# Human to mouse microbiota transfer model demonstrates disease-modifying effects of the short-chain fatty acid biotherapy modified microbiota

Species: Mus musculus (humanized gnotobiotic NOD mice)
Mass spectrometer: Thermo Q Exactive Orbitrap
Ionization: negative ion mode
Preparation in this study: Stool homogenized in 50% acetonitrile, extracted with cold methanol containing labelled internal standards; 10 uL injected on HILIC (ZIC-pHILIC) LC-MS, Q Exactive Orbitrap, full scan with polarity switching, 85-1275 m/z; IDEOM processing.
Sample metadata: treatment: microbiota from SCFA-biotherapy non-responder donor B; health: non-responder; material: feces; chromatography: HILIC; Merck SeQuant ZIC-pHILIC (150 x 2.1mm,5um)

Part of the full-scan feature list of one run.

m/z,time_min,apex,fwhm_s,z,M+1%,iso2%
315.629,3.60,1.4e7,12,-,-,-
228.205,3.60,6.6e6,26,-,-,-
569.312,3.61,6.0e6,31,-,-,-
269.212,3.61,4.1e6,23,-,-,-
312.227,3.61,3.8e6,40,-,-,-
397.188,3.63,7.2e6,15,-,-,-
394.169,3.63,7.2e6,11,-,-,-
267.133,3.63,5.9e6,14,-,-,-
355.285,3.63,5.3e6,64,-,-,-
261.178,3.63,3.2e6,9,-,-,-
322.117,3.64,2.7e7,22,2,37,-
199.170,3.64,1.4e7,15,-,-,-
488.276,3.64,9.9e6,22,-,-,-
226.112,3.64,6.5e6,19,-,-,-
445.332,3.64,3.8e6,19,-,-,-
298.246,3.66,1.6e7,27,-,-,-
309.207,3.66,8.6e6,27,-,-,-
564.270,3.66,4.5e6,11,-,-,-
272.231,3.66,4.3e6,9,-,-,-
306.252,3.67,3.4e6,25,-,-,-
281.216,3.69,9.3e6,38,-,-,-
382.169,3.69,6.9e6,11,-,-,-
255.205,3.69,4.2e6,11,-,-,-
325.238,3.69,3.5e6,13,-,-,-
610.512,3.69,3.5e6,5,-,-,-
313.238,3.70,6.0e7,17,1,29,-
311.222,3.70,1.5e7,51,-,-,-
324.132,3.70,8.9e6,64,-,-,-
369.264,3.70,6.1e6,18,-,-,-
491.276,3.70,3.4e6,5,-,-,-
281.130,3.72,7.2e7,20,2,35,-
493.334,3.72,4.6e6,16,-,-,-
255.260,3.72,4.1e6,13,-,-,-
311.186,3.72,3.9e6,6,-,-,-
279.175,3.73,1.2e7,12,-,-,-
380.153,3.73,6.4e6,13,-,-,-
483.310,3.73,5.1e6,39,-,-,-
247.162,3.73,4.5e6,14,-,-,-
316.134,3.75,1.0e7,19,-,-,-
563.267,3.75,8.2e6,24,-,-,-
